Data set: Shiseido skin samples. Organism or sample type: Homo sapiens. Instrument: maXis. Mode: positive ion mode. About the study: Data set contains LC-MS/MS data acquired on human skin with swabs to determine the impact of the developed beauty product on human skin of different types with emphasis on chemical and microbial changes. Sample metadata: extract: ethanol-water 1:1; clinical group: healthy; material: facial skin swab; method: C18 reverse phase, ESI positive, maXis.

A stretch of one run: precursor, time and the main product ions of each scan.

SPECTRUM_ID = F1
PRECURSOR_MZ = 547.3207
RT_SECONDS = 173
(89.0592,31)
(133.0849,100)
(175.0963,7)
(177.1103,76)
(221.1372,26)
(265.1629,8)
(283.1790,7)
(309.1882,12)
(327.1998,15)
(503.3049,8)

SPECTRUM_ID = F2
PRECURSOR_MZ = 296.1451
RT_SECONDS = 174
(193.1372,6)
(195.0605,5)
(196.0803,6)
(219.0796,8)
(219.1085,5)
(238.0899,6)
(266.1012,6)
(278.9363,6)
(294.1420,7)
(296.1487,100)

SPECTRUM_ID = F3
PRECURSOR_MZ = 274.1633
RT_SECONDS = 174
(89.0585,29)
(133.0900,100)
(151.0347,48)
(155.0954,33)
(202.0246,37)
(214.0329,36)
(217.0889,31)
(221.1396,54)
(234.9538,32)
(237.0317,36)

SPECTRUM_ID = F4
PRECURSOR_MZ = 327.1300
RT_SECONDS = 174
(96.0868,27)
(181.0520,38)
(230.9690,30)
(233.0682,54)
(251.0779,35)
(252.0784,30)
(267.1673,31)
(304.1339,100)
(310.1185,27)
(317.1192,28)

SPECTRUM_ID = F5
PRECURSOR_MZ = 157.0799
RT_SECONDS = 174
(95.0874,13)
(126.0391,4)
(130.0620,3)
(138.9918,4)
(139.0762,2)
(152.9763,4)
(153.0041,5)
(157.0832,100)

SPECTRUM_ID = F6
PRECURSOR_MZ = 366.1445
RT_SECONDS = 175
(181.0476,13)
(215.8890,16)
(233.0751,17)
(254.1389,13)
(255.1468,19)
(272.0686,16)
(276.1243,39)
(294.1292,100)
(336.1551,24)
(345.1661,13)

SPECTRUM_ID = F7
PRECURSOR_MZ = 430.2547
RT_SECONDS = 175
(170.1220,31)
(212.1257,29)
(221.0521,29)
(240.1071,36)
(348.8994,39)
(358.8664,31)
(400.1247,32)
(413.2429,78)
(427.1782,32)
(430.2579,100)

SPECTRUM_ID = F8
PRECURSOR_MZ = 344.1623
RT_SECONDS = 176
(95.0856,12)
(114.0557,6)
(115.0390,5)
(208.1353,4)
(244.1293,4)
(254.1387,100)
(255.1413,15)
(326.1588,11)
(327.2023,6)
(328.2029,4)

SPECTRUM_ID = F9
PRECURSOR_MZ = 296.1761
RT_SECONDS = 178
(89.0588,100)
(102.0690,14)
(133.0851,72)
(155.0917,12)
(177.1124,70)
(193.1437,14)
(221.1355,14)
(260.9233,12)
(263.1460,12)
(283.1772,37)

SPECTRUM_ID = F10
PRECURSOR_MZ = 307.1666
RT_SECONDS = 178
(89.0599,73)
(133.0858,59)
(134.0863,18)
(135.0925,20)
(144.0744,18)
(166.0869,24)
(177.1093,43)
(283.1798,38)
(289.1617,20)
(305.1577,100)

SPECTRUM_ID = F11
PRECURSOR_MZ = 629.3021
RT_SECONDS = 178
(334.6523,13)
(364.8414,10)
(400.1382,13)
(432.1382,10)
(442.1542,11)
(443.1505,17)
(478.7808,10)
(569.3109,18)
(570.3211,13)
(627.3154,100)

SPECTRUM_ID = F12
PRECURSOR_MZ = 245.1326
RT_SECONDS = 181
(125.0927,9)
(155.0193,5)
(156.0941,6)
(172.0997,10)
(189.1106,37)
(220.9987,8)
(226.0817,5)
(227.1273,26)
(232.0395,6)
(245.1363,100)

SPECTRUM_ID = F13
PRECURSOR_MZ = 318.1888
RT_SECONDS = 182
(89.0596,54)
(133.0845,100)
(134.0910,8)
(159.1039,5)
(168.1082,5)
(177.1105,39)
(221.1424,8)
(265.1654,7)
(283.1719,10)
(309.1832,5)

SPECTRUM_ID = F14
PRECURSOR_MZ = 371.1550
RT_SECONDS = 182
(189.0421,9)
(233.0660,8)
(251.0788,8)
(268.0642,8)
(269.1921,8)
(304.1250,8)
(326.6573,10)
(337.6674,17)
(348.1581,100)
(348.6594,27)

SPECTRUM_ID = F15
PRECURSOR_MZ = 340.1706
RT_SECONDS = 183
(110.0697,8)
(158.0847,9)
(181.0489,13)
(238.1788,9)
(300.8994,14)
(310.1239,9)
(317.8939,11)
(329.4041,9)
(338.1956,8)
(340.1747,100)

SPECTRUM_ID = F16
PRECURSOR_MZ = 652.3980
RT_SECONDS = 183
(178.1184,13)
(273.0924,15)
(337.1315,15)
(520.1370,14)
(590.2871,16)
(604.3854,18)
(635.3816,54)
(636.3959,21)
(649.3839,12)
(652.4053,100)

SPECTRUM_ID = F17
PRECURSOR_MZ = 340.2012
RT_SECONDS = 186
(89.0593,73)
(107.0714,9)
(131.0701,9)
(133.0858,100)
(134.0876,11)
(164.1033,8)
(177.1109,46)
(178.1161,7)
(221.1382,12)
(283.1721,10)

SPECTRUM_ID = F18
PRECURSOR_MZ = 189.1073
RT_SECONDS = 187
(93.0682,2)
(97.1006,13)
(108.1164,1)
(125.0956,30)
(143.1042,4)
(144.1025,2)
(153.0946,2)
(171.1000,10)
(172.1461,2)
(189.1109,100)

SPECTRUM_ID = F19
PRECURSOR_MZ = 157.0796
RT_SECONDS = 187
(95.0884,100)
(116.4616,32)

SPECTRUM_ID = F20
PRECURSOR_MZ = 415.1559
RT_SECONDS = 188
(145.0238,9)
(158.1210,8)
(227.0591,31)
(245.0679,34)
(246.0852,7)
(263.0761,51)
(337.0943,8)
(381.1860,13)
(392.1823,30)
(415.1603,100)

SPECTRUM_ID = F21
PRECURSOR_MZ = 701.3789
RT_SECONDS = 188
(242.1997,94)
(359.4106,95)
(426.1989,77)
(474.2056,86)
(490.2982,87)
(585.4983,82)
(613.3081,75)
(665.7116,72)
(682.3369,100)
(699.3727,72)

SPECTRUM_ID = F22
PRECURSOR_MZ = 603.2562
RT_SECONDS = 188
(191.1035,18)
(227.0562,21)
(344.8276,15)
(415.1605,100)
(416.1671,31)
(428.8722,17)
(468.9965,18)
(512.9924,19)
(585.3408,20)
(600.3273,14)

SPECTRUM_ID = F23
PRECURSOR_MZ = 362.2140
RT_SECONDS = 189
(89.0591,70)
(102.0673,10)
(124.0804,7)
(133.0848,100)
(155.0978,12)
(164.1034,7)
(177.1111,53)
(199.1257,8)
(221.1367,16)
(283.1730,9)

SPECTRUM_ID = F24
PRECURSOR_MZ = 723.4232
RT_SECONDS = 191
(133.0892,64)
(163.0736,32)
(167.0702,38)
(177.1131,49)
(320.0996,34)
(512.7809,34)
(617.5618,34)
(621.5977,31)
(645.3250,53)
(723.4292,100)

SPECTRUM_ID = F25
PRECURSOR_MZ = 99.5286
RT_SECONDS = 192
(88.0219,100)
(89.6658,31)
(97.0091,76)

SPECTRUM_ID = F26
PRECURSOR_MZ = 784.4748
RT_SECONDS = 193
(89.0598,46)
(133.0844,100)
(177.1119,36)
(221.1397,11)
(265.1602,8)
(372.2249,7)
(664.8076,8)
(767.4636,95)
(768.4677,29)
(769.4673,21)

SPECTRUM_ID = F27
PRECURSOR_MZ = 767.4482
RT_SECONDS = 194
(133.0840,100)
(134.0897,51)
(177.1156,69)
(178.1129,46)
(219.1250,49)
(225.0588,30)
(283.1645,47)
(371.2513,32)
(573.3517,41)
(587.8021,30)

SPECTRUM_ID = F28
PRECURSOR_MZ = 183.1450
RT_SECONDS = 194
(84.0824,3)
(85.0654,3)
(100.0745,12)
(113.9618,3)
(156.1370,100)
(156.1979,3)
(157.1421,13)
(159.9700,3)
(172.0465,2)
(183.1481,81)

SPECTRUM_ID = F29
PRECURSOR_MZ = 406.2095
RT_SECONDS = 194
(89.0593,72)
(133.0851,100)
(134.0895,6)
(155.0985,18)
(177.1113,59)
(199.1246,12)
(221.1384,13)
(239.1478,5)
(283.1726,9)
(327.2006,10)

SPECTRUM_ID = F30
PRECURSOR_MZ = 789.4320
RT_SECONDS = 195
(131.0516,58)
(194.1298,63)
(506.7533,54)
(544.7026,58)
(623.0479,68)
(625.6913,68)
(713.1091,74)
(724.8542,100)
(728.9088,81)
(786.6479,84)

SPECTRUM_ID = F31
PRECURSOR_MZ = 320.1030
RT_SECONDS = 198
(95.0861,7)
(125.0267,5)
(167.0856,2)
(180.1147,2)
(196.0908,7)
(254.1388,3)
(276.1188,100)
(277.1224,13)
(278.1818,3)
(309.9087,3)

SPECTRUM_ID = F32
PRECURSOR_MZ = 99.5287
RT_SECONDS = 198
(81.5231,100)
(88.0251,82)
(90.5278,78)

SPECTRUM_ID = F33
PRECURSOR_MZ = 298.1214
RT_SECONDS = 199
(95.0828,100)
(110.0761,39)
(130.0432,66)
(152.0630,57)
(174.0641,43)
(200.9693,45)
(233.0761,41)
(234.0718,37)
(252.1246,97)
(279.1336,60)

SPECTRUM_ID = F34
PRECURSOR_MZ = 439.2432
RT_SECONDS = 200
(89.0348,85)
(133.0482,100)
(166.0429,26)
(177.0620,60)
(188.0504,33)
(210.0554,26)
(221.0747,18)
(232.0629,11)
(254.0705,12)
(283.0956,17)

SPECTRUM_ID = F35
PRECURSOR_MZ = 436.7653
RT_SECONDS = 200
(89.0339,68)
(131.0320,30)
(133.0487,100)
(144.0386,23)
(177.0611,73)
(188.0408,20)
(210.0592,15)
(221.0747,16)
(265.0908,27)
(397.1369,17)

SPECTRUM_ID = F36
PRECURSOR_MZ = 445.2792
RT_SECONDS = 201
(89.0351,84)
(133.0466,100)
(177.0626,86)
(281.8340,26)
(295.0317,30)
(305.0935,26)
(357.3159,27)
(377.6778,30)
(439.1244,44)
(439.2556,36)

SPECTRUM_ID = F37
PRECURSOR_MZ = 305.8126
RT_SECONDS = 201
(82.0432,82)
(99.0285,82)
(105.0389,94)
(122.0586,95)
(211.0062,100)
(221.1395,77)
(241.0583,88)
(247.1097,82)
(253.0093,70)
(271.0891,68)

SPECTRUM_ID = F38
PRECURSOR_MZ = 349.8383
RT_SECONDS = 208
(89.0587,93)
(133.0845,86)
(134.0906,18)
(146.0929,19)
(155.0995,32)
(174.0723,25)
(177.1120,100)
(233.0699,22)
(239.1473,22)
(277.0961,34)

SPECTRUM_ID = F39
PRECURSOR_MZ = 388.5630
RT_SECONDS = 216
(89.0578,68)
(90.0711,18)
(133.0848,100)
(155.1020,30)
(177.1108,87)
(221.1370,27)
(283.1726,21)
(355.0947,17)
(370.8868,17)
(371.2121,25)

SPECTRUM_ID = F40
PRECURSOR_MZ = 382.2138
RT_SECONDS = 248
(135.1166,27)
(167.1272,25)
(179.1067,100)
(204.1348,30)
(225.1195,24)
(247.0857,49)
(253.1356,26)
(297.1198,27)
(364.2117,54)
(364.2487,29)

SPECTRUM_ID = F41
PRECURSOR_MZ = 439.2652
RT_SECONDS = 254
(103.0807,54)
(135.1143,51)
(147.1022,100)
(165.0871,57)
(180.1061,82)
(201.1215,57)
(257.1598,55)
(263.1339,60)
(405.7700,53)
(437.7301,64)

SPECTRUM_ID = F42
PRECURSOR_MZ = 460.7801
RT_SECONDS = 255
(89.0623,38)
(103.0757,100)
(117.0909,87)
(133.0843,85)
(147.1008,54)
(177.1125,64)
(195.1107,25)
(199.1065,28)
(277.0949,29)
(309.1962,37)

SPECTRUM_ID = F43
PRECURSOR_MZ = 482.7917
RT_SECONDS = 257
(89.0585,61)
(103.0744,39)
(111.0720,23)
(117.0892,30)
(133.0848,100)
(147.1037,25)
(165.1148,24)
(177.1122,63)
(189.0388,23)
(327.1991,26)

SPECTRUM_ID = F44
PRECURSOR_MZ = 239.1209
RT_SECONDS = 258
(133.0994,42)
(134.0864,86)
(147.0775,68)
(151.0993,26)
(177.1115,100)
(181.0840,96)
(214.9255,74)
(217.0748,100)

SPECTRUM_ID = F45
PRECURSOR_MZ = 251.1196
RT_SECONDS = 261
(136.0065,17)
(198.9296,11)
(209.1346,11)
(214.9474,20)
(216.9398,11)
(229.9919,17)
(234.9506,100)
(235.0956,13)
(237.7587,15)
(247.1420,14)

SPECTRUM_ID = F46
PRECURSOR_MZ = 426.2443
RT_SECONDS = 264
(103.0758,21)
(117.0915,6)
(133.0910,11)
(147.0979,6)
(177.1084,23)
(191.1279,18)
(209.1259,6)
(417.2416,7)
(423.7539,6)
(426.2487,100)

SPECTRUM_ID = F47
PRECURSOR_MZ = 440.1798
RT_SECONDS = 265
(175.1464,27)
(186.9889,39)
(189.1625,32)
(204.9957,28)
(232.9964,100)
(251.0095,39)
(293.0190,41)
(311.0290,29)
(367.0142,35)
(431.1833,36)

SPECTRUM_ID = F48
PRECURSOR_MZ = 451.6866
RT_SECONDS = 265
(186.9904,10)
(251.0079,13)
(293.0171,11)
(311.0286,9)
(431.1849,15)
(431.6844,9)
(440.1897,100)
(440.6891,40)
(448.7619,11)
(449.2658,11)

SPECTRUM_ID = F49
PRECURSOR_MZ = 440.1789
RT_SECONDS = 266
(103.0758,46)
(177.1042,44)
(186.9920,72)
(226.1100,35)
(232.9937,61)
(311.0179,57)
(352.2607,37)
(367.0289,63)
(408.3364,42)
(431.1880,100)

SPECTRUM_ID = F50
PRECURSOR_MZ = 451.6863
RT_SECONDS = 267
(103.0737,49)
(232.9956,47)
(352.9496,25)
(391.1556,27)
(431.1889,33)
(440.1942,100)
(440.6926,81)
(448.7665,76)
(449.2628,59)
(449.7663,34)

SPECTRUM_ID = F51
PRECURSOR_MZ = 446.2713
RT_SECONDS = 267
(89.0618,30)
(103.0766,100)
(117.0903,68)
(133.0867,72)
(147.1028,52)
(191.1331,30)
(231.1517,29)
(243.1329,37)
(290.1658,26)
(297.1818,24)

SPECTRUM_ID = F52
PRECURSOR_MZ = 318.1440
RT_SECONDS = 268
(123.1145,45)
(137.0159,51)
(191.0358,100)
(200.0392,74)
(201.0061,48)
(219.0170,85)
(225.1437,48)
(259.0757,51)
(279.1493,57)
(297.1315,91)

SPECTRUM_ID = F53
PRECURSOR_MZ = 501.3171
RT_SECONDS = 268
(89.0594,18)
(103.0745,100)
(117.0902,55)
(133.0851,53)
(147.1000,58)
(161.1142,26)
(177.1099,40)
(191.1303,18)
(209.1263,12)
(221.1374,17)

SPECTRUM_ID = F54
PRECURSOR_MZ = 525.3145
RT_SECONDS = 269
(89.0579,18)
(103.0747,100)
(117.0903,21)
(131.1071,10)
(133.0859,45)
(147.1012,22)
(161.1146,10)
(177.1106,14)
(221.1352,12)
(235.1547,11)

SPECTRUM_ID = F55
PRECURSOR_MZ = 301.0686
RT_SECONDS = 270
(133.0853,2)
(167.0804,2)
(272.9172,2)
(283.1697,9)
(284.1807,3)
(287.1341,3)
(290.0315,2)
(296.1132,2)
(299.1930,3)
(301.0723,100)

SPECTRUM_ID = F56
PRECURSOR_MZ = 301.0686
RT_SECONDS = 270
(98.0685,3)
(133.0870,3)
(210.0673,5)
(240.0819,4)
(243.9023,3)
(256.2227,3)
(269.9215,4)
(283.1803,3)
(291.0667,5)
(301.0731,100)

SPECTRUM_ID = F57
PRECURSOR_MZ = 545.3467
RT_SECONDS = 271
(89.0598,27)
(103.0742,100)
(117.0905,46)
(133.0860,66)
(147.1000,61)
(161.1140,25)
(177.1117,47)
(191.1268,29)
(224.1297,19)
(367.2332,19)

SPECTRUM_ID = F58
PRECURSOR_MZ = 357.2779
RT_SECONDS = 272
(158.0934,59)
(175.1148,100)
(216.9401,20)
(252.1403,18)
(271.9180,23)
(288.8875,23)
(298.2371,42)
(339.2180,19)
(340.2589,26)
(355.2472,26)

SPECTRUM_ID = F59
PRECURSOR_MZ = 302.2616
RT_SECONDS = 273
(183.1714,10)
(236.2374,12)
(246.2181,5)
(248.2333,3)
(249.2351,4)
(266.2464,100)
(267.2523,18)
(283.1715,6)
(284.2553,24)
(285.2605,6)

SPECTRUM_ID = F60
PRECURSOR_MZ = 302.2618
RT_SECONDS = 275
(105.0671,11)
(137.0621,10)
(183.1708,15)
(201.7710,9)
(236.2463,16)
(246.2345,8)
(266.2471,100)
(267.2483,23)
(284.2526,8)
(302.2624,9)

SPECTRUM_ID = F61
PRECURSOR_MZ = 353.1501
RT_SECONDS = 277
(110.0725,90)
(111.0909,85)
(141.0217,85)
(156.0747,92)
(224.8656,88)
(229.9559,74)
(248.0812,100)
(293.2101,84)
(305.1164,88)
(307.1455,95)

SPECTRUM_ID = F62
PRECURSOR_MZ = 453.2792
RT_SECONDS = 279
(89.0595,16)
(103.0744,100)
(117.0903,51)
(133.0847,36)
(147.1003,51)
(175.1325,13)
(177.1114,46)
(205.1422,15)
(209.1283,19)
(253.1458,14)

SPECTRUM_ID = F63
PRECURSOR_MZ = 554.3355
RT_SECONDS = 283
(89.0591,17)
(103.0749,100)
(117.0902,78)
(133.0828,27)
(147.1011,36)
(161.1169,31)
(177.1127,47)
(191.1230,16)
(246.1433,18)
(253.1513,18)

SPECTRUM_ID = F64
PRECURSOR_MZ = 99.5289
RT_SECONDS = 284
(80.9897,18)
(88.0243,100)
(90.5222,30)

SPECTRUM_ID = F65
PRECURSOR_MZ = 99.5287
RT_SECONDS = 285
(80.9903,11)
(88.0238,100)
(96.0059,41)
(97.0305,48)

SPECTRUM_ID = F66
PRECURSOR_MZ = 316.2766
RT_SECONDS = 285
(123.1154,8)
(250.2520,6)
(251.2533,7)
(278.2508,16)
(280.2608,100)
(281.2634,33)
(298.2717,36)
(299.2755,8)
(314.2010,12)
(316.2768,12)

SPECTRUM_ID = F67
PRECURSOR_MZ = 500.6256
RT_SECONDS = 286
(87.0432,33)
(89.0632,20)
(103.0736,65)
(117.0885,68)
(133.0849,100)
(158.0902,24)
(177.1098,54)
(191.1253,36)
(209.1229,21)
(323.1769,21)

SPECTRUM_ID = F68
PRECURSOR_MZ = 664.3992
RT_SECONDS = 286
(89.0578,100)
(103.0741,61)
(117.0900,74)
(133.0833,52)
(147.1031,67)
(161.1139,87)
(177.1133,57)
(283.1764,56)
(636.5181,32)
(661.3914,41)

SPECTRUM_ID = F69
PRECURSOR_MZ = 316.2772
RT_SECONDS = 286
(97.1007,7)
(250.2531,13)
(262.2530,4)
(263.2344,7)
(268.2592,3)
(278.2413,5)
(280.2629,100)
(281.2677,17)
(298.2731,32)
(316.2796,20)

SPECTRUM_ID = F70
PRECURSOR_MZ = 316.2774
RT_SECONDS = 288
(214.2186,3)
(248.2391,5)
(250.2518,13)
(251.2545,3)
(262.2515,7)
(263.2389,4)
(278.2446,9)
(280.2617,100)
(281.2665,22)
(298.2726,26)

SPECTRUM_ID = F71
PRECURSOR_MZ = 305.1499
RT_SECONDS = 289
(129.0511,6)
(221.0408,4)
(226.1078,5)
(278.9330,5)
(285.2368,4)
(286.2170,4)
(287.1786,4)
(287.2571,4)
(303.1931,4)
(305.1544,100)

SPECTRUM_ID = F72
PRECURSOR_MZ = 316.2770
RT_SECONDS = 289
(197.1891,5)
(214.2151,4)
(250.2517,15)
(251.2589,3)
(262.2508,5)
(278.2463,8)
(280.2622,100)
(281.2656,19)
(298.2729,27)
(299.2769,3)

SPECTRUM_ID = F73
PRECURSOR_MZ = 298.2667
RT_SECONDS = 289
(105.0376,10)
(216.1145,12)
(239.0900,10)
(250.2449,23)
(266.9334,9)
(270.9219,8)
(278.2417,9)
(280.2597,100)
(281.2687,15)
(283.1725,10)

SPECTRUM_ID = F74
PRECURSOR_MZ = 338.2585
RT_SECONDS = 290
(137.1268,71)
(147.1004,79)
(173.0597,73)
(257.8419,76)
(302.1297,74)
(310.1429,82)
(314.9364,100)
(322.2332,90)
(330.1824,79)
(336.2523,80)

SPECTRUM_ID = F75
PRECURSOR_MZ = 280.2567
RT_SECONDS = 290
(103.0725,67)
(121.1003,75)
(169.0264,76)
(185.1266,59)
(191.1442,70)
(194.9135,62)
(224.8928,70)
(233.0681,86)
(250.2498,100)
(260.1377,65)

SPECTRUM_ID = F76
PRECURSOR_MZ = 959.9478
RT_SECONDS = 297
(501.1071,91)
(585.1465,73)
(665.0134,85)
(697.6971,80)
(853.1974,72)
(883.9537,71)
(907.2056,91)
(912.5466,76)
(956.5551,80)
(958.0173,100)

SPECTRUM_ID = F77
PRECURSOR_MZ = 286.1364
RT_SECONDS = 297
(86.0940,7)
(117.0676,8)
(129.0639,6)
(135.0422,11)
(201.0538,100)
(202.0593,16)
(216.1143,6)
(218.1208,7)
(231.9273,7)
(251.9317,8)

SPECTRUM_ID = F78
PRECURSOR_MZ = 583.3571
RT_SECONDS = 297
(89.0590,41)
(103.0742,86)
(133.0850,100)
(147.0999,63)
(177.1241,42)
(195.1075,56)
(418.9946,39)
(567.3603,49)
(580.6848,39)
(581.3523,36)

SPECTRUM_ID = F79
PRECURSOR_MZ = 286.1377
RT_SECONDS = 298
(115.0555,5)
(135.0441,13)
(143.1028,6)
(157.0853,5)
(201.0525,100)
(202.0597,14)
(225.1760,5)
(243.0382,5)
(249.9073,6)
(284.1737,5)

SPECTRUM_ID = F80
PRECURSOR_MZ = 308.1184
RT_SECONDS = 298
(95.0829,57)
(173.0963,36)
(225.9104,52)
(230.1929,32)
(264.2316,40)
(278.9177,30)
(288.9838,36)
(289.1842,33)
(306.1636,100)
(306.2067,30)

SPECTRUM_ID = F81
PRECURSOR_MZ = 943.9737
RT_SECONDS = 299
(275.1055,89)
(372.6744,100)
(376.2170,98)
(404.3197,88)
(506.2213,84)
(576.3054,84)
(583.6842,89)
(602.7540,83)
(669.2126,90)
(864.4789,92)

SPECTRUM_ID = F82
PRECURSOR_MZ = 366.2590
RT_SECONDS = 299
(110.0720,31)
(144.0620,17)
(156.0722,35)
(156.1907,21)
(208.1395,23)
(243.1317,22)
(256.9037,19)
(298.9124,25)
(328.3798,18)
(348.2513,100)

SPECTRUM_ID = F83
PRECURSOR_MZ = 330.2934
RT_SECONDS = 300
(177.1576,9)
(245.0761,11)
(264.2705,31)
(265.2725,12)
(292.2624,21)
(294.2761,100)
(296.2831,18)
(296.9153,9)
(312.2876,25)
(312.8887,9)

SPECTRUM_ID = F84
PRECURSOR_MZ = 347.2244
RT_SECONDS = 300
(160.1171,10)
(215.1449,12)
(254.8726,13)
(287.1975,100)
(288.1974,24)
(289.1417,11)
(302.8601,11)
(309.9086,11)
(325.0518,12)
(347.2290,82)

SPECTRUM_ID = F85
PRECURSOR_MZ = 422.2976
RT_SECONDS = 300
(82.0305,45)
(153.1009,51)
(186.1683,39)
(200.0448,51)
(267.9421,42)
(282.2191,100)
(332.1658,42)
(352.2252,58)
(379.1629,52)
(420.3033,48)

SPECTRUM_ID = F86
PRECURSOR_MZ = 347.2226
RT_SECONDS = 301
(144.0579,25)
(211.0730,21)
(227.0533,17)
(233.0329,16)
(273.0955,16)
(287.1963,100)
(307.1240,16)
(337.3974,29)
(345.2026,15)
(347.2271,28)

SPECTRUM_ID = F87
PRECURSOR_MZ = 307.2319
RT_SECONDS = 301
(97.0628,14)
(114.0882,12)
(187.0294,10)
(187.1508,13)
(216.1333,13)
(220.1102,13)
(264.2318,30)
(268.0219,10)
(272.8893,12)
(305.1573,100)

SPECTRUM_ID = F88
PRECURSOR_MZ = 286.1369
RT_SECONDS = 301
(151.0971,9)
(171.0864,6)
(201.0527,67)
(225.1428,11)
(266.9563,6)
(268.2248,6)
(269.1891,7)
(272.9571,5)
(286.1407,100)

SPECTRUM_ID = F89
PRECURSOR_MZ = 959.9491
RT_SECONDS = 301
(397.2539,84)
(516.1855,70)
(608.2025,70)
(740.3225,70)
(755.4861,96)
(768.7275,99)
(777.1293,91)
(855.3612,85)
(873.3962,76)
(916.3873,100)

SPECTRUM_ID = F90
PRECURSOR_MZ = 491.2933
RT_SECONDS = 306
(89.0610,4)
(103.0745,15)
(117.0894,17)
(131.1051,5)
(133.0868,5)
(147.1009,9)
(177.1125,7)
(488.2875,5)
(488.7926,9)
(491.3000,100)

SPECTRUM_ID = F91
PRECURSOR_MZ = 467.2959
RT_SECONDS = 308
(103.0738,100)
(117.0900,88)
(131.1059,68)
(133.0841,41)
(147.1009,48)
(177.1101,63)
(201.1259,24)
(221.1327,29)
(307.2117,22)
(465.2647,26)

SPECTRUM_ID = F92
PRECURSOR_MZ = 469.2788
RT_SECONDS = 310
(103.0778,100)
(133.0862,33)
(175.1215,19)
(177.1094,24)
(333.2154,19)
(407.2229,21)
(459.4995,31)
(466.7833,26)
(466.8141,24)
(467.2687,26)

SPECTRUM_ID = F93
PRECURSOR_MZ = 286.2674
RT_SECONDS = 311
(95.0831,9)
(98.9708,7)
(111.1145,9)
(137.1259,7)
(184.1440,10)
(220.1940,7)
(266.8960,7)
(268.2612,100)
(275.1088,9)
(286.2692,16)

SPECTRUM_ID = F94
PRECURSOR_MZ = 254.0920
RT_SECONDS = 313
(114.0569,33)
(121.1002,33)
(135.0804,68)
(160.0447,44)
(164.9201,33)
(212.1108,65)
(227.0772,46)
(234.9586,100)
(236.0777,35)
(237.1279,43)

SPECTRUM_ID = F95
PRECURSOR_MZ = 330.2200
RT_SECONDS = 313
(84.0438,3)
(102.0559,9)
(103.0594,3)
(130.0489,66)
(131.0533,5)
(148.0592,100)
(149.0638,5)
(183.1713,10)
(284.2220,5)
(312.2142,4)

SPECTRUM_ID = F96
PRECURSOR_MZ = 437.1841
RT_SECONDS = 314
(89.0599,29)
(103.0744,100)
(131.1036,30)
(147.1031,22)
(177.1113,32)
(179.0960,23)
(191.1257,25)
(305.1209,19)
(435.2469,24)
(435.2899,51)

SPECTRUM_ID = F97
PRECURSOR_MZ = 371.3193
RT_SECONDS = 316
(268.2614,100)
(269.2657,22)

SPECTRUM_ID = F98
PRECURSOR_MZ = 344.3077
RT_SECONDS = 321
(225.2162,7)
(263.8909,6)
(278.2822,15)
(291.2660,7)
(305.1671,7)
(308.2961,100)
(309.2996,29)
(326.2569,7)
(326.3051,36)
(332.8778,7)

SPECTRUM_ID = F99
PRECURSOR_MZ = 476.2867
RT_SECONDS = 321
(89.0577,18)
(103.0747,100)
(117.0888,68)
(133.0867,19)
(147.1013,31)
(194.1196,20)
(267.1699,21)
(473.2867,27)
(473.7875,63)
(474.2888,45)

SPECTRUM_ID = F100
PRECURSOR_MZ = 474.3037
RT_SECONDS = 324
(89.0608,44)
(101.0593,27)
(103.0752,99)
(117.0911,53)
(133.0856,100)
(147.0983,36)
(161.1145,46)
(177.1108,41)
(191.1249,36)
(223.1522,27)

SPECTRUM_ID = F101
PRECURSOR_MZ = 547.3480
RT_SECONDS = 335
(89.0591,27)
(103.0757,91)
(117.0907,100)
(131.1063,25)
(147.1006,41)
(161.1147,46)
(177.1089,27)
(191.1361,26)
(202.1197,21)
(329.1849,21)

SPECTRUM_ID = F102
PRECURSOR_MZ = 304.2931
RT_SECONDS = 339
(91.0546,6)
(93.0633,2)
(146.0925,2)
(199.1422,2)
(209.0515,2)
(212.2376,24)
(277.0868,2)
(284.9408,2)
(285.1476,2)
(304.2967,100)

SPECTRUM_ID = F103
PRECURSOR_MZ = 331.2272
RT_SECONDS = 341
(271.2014,100)
(271.2521,2)
(272.2043,12)
(312.1948,2)

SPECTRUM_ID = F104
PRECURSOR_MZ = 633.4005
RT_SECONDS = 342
(103.0745,35)
(117.0906,100)
(131.1054,29)
(133.0842,15)
(147.0999,27)
(161.1147,35)
(175.1299,23)
(177.1072,14)
(191.1258,21)
(631.8619,19)

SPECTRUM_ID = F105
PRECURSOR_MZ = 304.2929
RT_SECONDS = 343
(89.0857,7)
(91.0541,42)
(210.8449,10)
(212.2338,100)
(215.2693,4)
(217.9384,5)
(244.1270,8)
(248.9358,9)
(267.0844,6)

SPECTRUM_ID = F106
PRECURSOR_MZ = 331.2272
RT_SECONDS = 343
(113.0605,25)
(253.0729,52)
(271.1983,100)
(272.2064,55)
(273.2080,27)
(299.8949,43)
(310.9073,28)
(329.1790,26)
(329.2102,33)
(329.2684,26)

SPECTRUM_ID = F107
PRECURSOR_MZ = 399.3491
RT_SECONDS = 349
(296.2934,100)
(297.2972,19)

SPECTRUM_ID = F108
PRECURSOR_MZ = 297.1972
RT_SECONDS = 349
(125.1329,30)
(149.1305,18)
(185.1541,19)
(231.0969,19)
(255.2295,39)
(273.1330,25)
(275.1377,18)
(278.7347,19)
(279.2324,28)
(295.2262,100)

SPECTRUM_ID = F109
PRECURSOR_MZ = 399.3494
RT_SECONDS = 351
(296.2938,100)
(297.2965,22)

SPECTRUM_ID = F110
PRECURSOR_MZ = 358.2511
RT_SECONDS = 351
(84.0420,5)
(102.0548,18)
(130.0485,63)
(131.0512,9)
(148.0594,100)
(211.2058,11)
(296.2893,4)
(340.2466,6)
(341.2466,2)
(356.3011,3)

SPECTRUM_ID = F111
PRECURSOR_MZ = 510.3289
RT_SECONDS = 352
(101.0959,31)
(103.0749,68)
(117.0894,100)
(133.0832,31)
(147.1009,41)
(191.1303,37)
(226.1876,26)
(459.4543,22)
(507.4952,54)
(510.3256,32)

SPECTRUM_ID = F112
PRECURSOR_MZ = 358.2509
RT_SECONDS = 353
(84.0437,6)
(102.0556,24)
(130.0491,71)
(148.0591,100)
(148.0857,8)
(149.0609,6)
(190.1138,5)
(211.2030,5)
(329.9008,5)
(340.2501,5)

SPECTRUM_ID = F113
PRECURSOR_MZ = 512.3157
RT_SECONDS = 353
(117.0882,7)
(147.1003,8)
(180.1010,6)
(213.1834,8)
(214.1838,5)
(507.5005,9)
(509.3036,6)
(509.8233,10)
(510.3264,6)
(512.3231,100)

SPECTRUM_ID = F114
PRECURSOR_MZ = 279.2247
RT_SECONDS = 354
(81.0686,42)
(95.0853,99)
(109.1011,32)
(123.1146,46)
(137.1311,100)
(173.1293,34)
(179.1424,42)
(209.1541,54)
(261.2213,33)
(277.2252,31)

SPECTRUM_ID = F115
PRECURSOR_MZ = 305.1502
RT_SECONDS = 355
(91.0743,64)
(139.1071,72)
(202.1097,50)
(213.0268,45)
(213.8452,49)
(267.0511,68)
(289.1827,55)
(290.9512,60)
(303.1698,59)
(303.3073,100)

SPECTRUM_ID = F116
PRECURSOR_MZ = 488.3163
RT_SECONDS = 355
(103.0724,100)
(117.0912,70)
(117.1160,42)
(131.1076,53)
(175.1325,61)
(219.1568,52)
(253.1579,37)
(267.1772,39)
(311.1870,38)
(400.3503,37)

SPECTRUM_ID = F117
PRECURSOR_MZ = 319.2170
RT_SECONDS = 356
(177.1331,9)
(205.9193,12)
(241.9379,3)
(289.1669,9)
(291.0155,11)
(299.1992,5)
(300.1951,7)
(301.2055,26)
(302.2153,15)
(319.2193,100)

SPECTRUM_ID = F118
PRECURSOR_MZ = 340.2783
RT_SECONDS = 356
(95.0894,33)
(159.1182,38)
(200.2014,36)
(229.2034,39)
(233.0655,40)
(294.2773,100)
(303.1790,32)
(317.1519,30)
(323.1848,33)
(338.2620,43)
